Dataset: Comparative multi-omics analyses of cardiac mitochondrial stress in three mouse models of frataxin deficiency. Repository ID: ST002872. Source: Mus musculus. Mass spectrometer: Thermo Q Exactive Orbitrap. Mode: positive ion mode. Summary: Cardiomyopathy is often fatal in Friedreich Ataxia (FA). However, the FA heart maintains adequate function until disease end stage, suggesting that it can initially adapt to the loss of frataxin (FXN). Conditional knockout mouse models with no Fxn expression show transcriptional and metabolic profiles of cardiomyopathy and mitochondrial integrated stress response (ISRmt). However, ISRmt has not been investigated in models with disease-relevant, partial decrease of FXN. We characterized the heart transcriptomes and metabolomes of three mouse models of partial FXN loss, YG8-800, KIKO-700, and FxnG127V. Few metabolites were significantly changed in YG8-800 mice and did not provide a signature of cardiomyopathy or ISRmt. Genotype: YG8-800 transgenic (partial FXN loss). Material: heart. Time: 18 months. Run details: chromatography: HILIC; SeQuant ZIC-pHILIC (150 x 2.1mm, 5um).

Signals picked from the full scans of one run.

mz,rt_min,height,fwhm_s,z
90.055,10.09,2.0e7,8,1
361.165,10.09,1.7e6,8,1
252.077,10.09,5.1e5,6,-
178.058,10.11,9.2e5,6,-
131.082,10.11,5.8e5,10,-
110.071,10.13,7.4e5,17,1
262.128,10.15,6.5e7,10,1
156.077,10.15,2.8e7,14,1
157.080,10.15,1.7e6,14,1
111.055,10.15,4.8e5,19,1
215.069,10.17,5.9e5,6,-
773.076,10.19,4.6e5,7,1
523.048,10.19,4.4e5,8,1
146.092,10.23,9.4e5,10,1
95.060,10.23,4.4e5,6,-
247.057,10.25,2.9e6,10,1
110.027,10.27,2.1e6,10,1
248.112,10.29,3.0e7,8,1
90.055,10.29,1.8e6,6,-
108.011,10.29,1.7e6,6,-
84.044,10.29,7.5e5,5,-
126.016,10.33,3.3e6,11,-
126.015,10.33,1.2e6,13,-
81.045,10.33,1.0e6,6,-
132.076,10.37,2.8e8,5,1
162.112,10.37,2.8e7,5,-
90.055,10.37,4.4e6,5,-
258.110,10.37,4.0e6,5,1
133.073,10.37,2.7e6,5,-
104.107,10.37,2.6e6,5,-
204.123,10.37,1.5e6,5,-
148.004,10.37,1.3e6,17,-
768.121,10.37,4.8e5,9,1
126.022,10.39,6.3e8,12,1
251.036,10.39,6.1e7,9,1
143.048,10.39,2.2e7,12,1
127.025,10.39,1.4e7,12,-
376.050,10.39,1.4e7,9,1
626.080,10.39,9.1e6,9,1
127.021,10.39,4.9e6,12,-
108.011,10.39,3.0e6,7,-
751.094,10.39,1.5e6,7,1
114.091,10.39,1.2e6,145,-
876.109,10.39,1.1e6,8,1
643.106,10.39,7.4e5,8,-
167.048,10.41,4.2e7,12,1
501.065,10.41,1.6e7,9,1
518.092,10.41,3.6e6,9,1
127.019,10.41,2.5e6,12,-
147.069,10.41,2.1e6,15,-
393.077,10.41,1.8e6,8,-
252.035,10.41,5.6e5,6,-
80.964,10.41,5.5e5,11,-
893.135,10.41,4.9e5,9,1
84.044,10.42,4.3e6,6,1
126.026,10.42,3.9e6,13,1
130.044,10.42,1.1e6,8,-
897.164,10.42,7.3e5,9,1
147.086,10.42,5.9e5,14,-
522.120,10.44,6.5e6,7,1
647.134,10.44,2.4e6,8,1
772.149,10.44,1.4e6,7,1
272.090,10.44,1.3e6,9,1
130.054,10.44,9.1e5,11,-
397.105,10.44,7.5e5,8,1
126.031,10.44,6.2e5,13,-
126.011,10.44,5.1e5,6,-
147.076,10.46,5.1e8,13,1
171.076,10.46,1.3e7,8,1
114.066,10.46,6.1e6,38,-
83.060,10.46,3.6e6,27,-
81.045,10.46,1.3e6,21,-
102.055,10.46,5.0e5,14,-
158.096,10.46,4.8e5,70,-
130.050,10.48,1.7e8,13,1
84.044,10.48,5.0e6,7,1
148.073,10.48,3.9e6,12,1
101.071,10.48,2.9e6,12,1
131.047,10.48,5.6e5,13,-
543.174,10.48,4.9e5,8,1
147.081,10.50,2.1e6,13,-
204.123,10.52,1.4e6,5,-
229.154,10.52,7.7e5,6,-
293.145,10.54,2.9e6,9,1
162.112,10.54,2.9e6,7,-
169.058,10.54,2.1e6,5,1
380.111,10.54,8.4e5,11,1
160.133,10.54,6.8e5,7,-
358.164,10.54,5.3e5,15,-
104.070,10.56,1.8e6,33,1
136.062,10.56,5.8e5,102,-
384.089,10.58,1.2e6,10,1
574.094,10.66,6.0e5,11,1
367.121,10.66,4.8e5,10,1
201.016,10.66,4.6e5,11,-
118.086,10.68,2.2e6,15,-
168.044,10.68,6.1e5,11,-
198.123,10.68,4.7e5,14,1
291.118,10.71,4.3e5,11,-
81.045,10.77,9.6e5,10,-
194.084,10.77,8.4e5,20,1
220.118,10.77,6.9e5,10,1
90.055,10.77,6.3e5,15,-
170.057,10.77,5.3e5,12,-
133.061,10.79,9.1e6,12,1
212.095,10.81,4.6e7,16,1
130.050,10.81,1.8e7,10,1
118.061,10.81,7.8e6,10,1
84.044,10.81,5.3e5,12,-
227.113,10.83,4.1e6,10,1
76.039,10.83,1.9e6,8,1
73.789,10.83,1.6e6,7,-
233.113,10.83,8.7e5,10,1
73.788,10.83,6.1e5,7,-
163.071,10.83,5.7e5,8,-
231.097,10.85,4.8e5,11,1
664.115,10.87,4.0e7,10,1
332.561,10.87,1.5e7,7,2
216.063,10.87,1.3e7,7,1
106.050,10.87,6.8e6,5,1
123.055,10.87,5.5e6,19,1
83.060,10.87,3.5e6,28,-
81.045,10.87,1.1e6,12,-
542.068,10.87,9.8e5,7,1
150.076,10.87,6.6e5,8,1
200.068,10.87,6.4e5,10,-
198.052,10.87,6.2e5,7,-
371.550,10.87,5.5e5,6,2
198.089,10.89,8.9e5,12,1
686.097,10.89,8.3e5,18,1
212.091,10.89,6.6e5,10,-
309.129,10.91,4.5e6,20,1
106.050,10.93,8.2e6,7,1
234.087,10.93,4.9e5,24,1
176.103,10.97,5.0e7,9,-
399.144,10.97,5.1e6,13,1
116.070,10.99,4.7e5,18,-
261.144,11.01,1.0e7,10,1
198.085,11.01,2.0e6,7,1
351.198,11.01,6.9e5,9,1
159.076,11.03,1.6e7,15,1
113.071,11.03,9.6e5,4,-
177.100,11.03,6.0e5,15,1
177.106,11.05,3.4e6,15,1
171.149,11.05,1.1e6,25,-
81.045,11.05,9.4e5,7,-
200.103,11.05,5.7e5,15,-
370.052,11.07,1.0e6,21,1
260.135,11.09,1.4e6,12,-
114.066,11.13,2.6e6,5,-
348.070,11.15,8.8e7,12,1
559.157,11.15,2.3e6,16,1
137.071,11.15,5.8e5,13,-
83.060,11.17,3.9e6,5,-
695.132,11.17,3.5e6,12,1
288.074,11.17,1.2e6,11,1
270.064,11.19,8.5e5,12,1
184.073,11.21,1.5e8,10,1
531.136,11.21,5.2e6,10,1
185.070,11.21,5.0e5,11,-
262.050,11.23,4.3e6,13,1
83.060,11.23,3.6e6,11,-
367.139,11.23,2.2e6,8,1
395.161,11.25,4.4e5,10,1
245.113,11.31,2.8e6,10,1
491.156,11.31,4.6e5,10,1
118.086,11.33,2.4e6,15,1
130.159,11.33,8.8e5,363,-
95.060,11.33,4.8e5,69,-
655.153,11.33,4.7e5,13,1
102.055,11.35,6.3e5,5,-
308.090,11.37,4.7e7,13,1
615.174,11.37,8.8e5,8,1
84.044,11.37,6.7e5,6,-
179.048,11.37,5.1e5,12,-
137.071,11.39,1.1e6,11,-
519.178,11.39,7.5e5,11,1
130.050,11.41,1.7e7,5,-
114.066,11.43,2.2e6,18,-
137.071,11.43,1.7e6,8,1
330.072,11.45,6.0e6,12,1
156.077,11.45,2.4e6,27,1
247.093,11.45,1.4e6,33,1
346.046,11.45,7.2e5,12,1
132.077,11.51,2.7e8,5,1
147.076,11.51,1.9e7,5,1
126.022,11.51,1.1e7,5,-
160.133,11.51,3.3e6,5,-
114.066,11.51,3.3e6,52,-
90.055,11.51,3.0e6,5,-
133.074,11.51,2.6e6,5,-
258.110,11.51,2.5e6,5,-
104.107,11.51,1.6e6,5,-
229.154,11.51,1.4e6,5,-
148.079,11.51,9.8e5,8,-
664.115,11.51,9.3e5,5,1
343.164,11.51,7.7e5,5,-
204.123,11.51,7.6e5,5,-
167.048,11.51,6.1e5,5,-
128.018,11.51,4.9e5,7,-
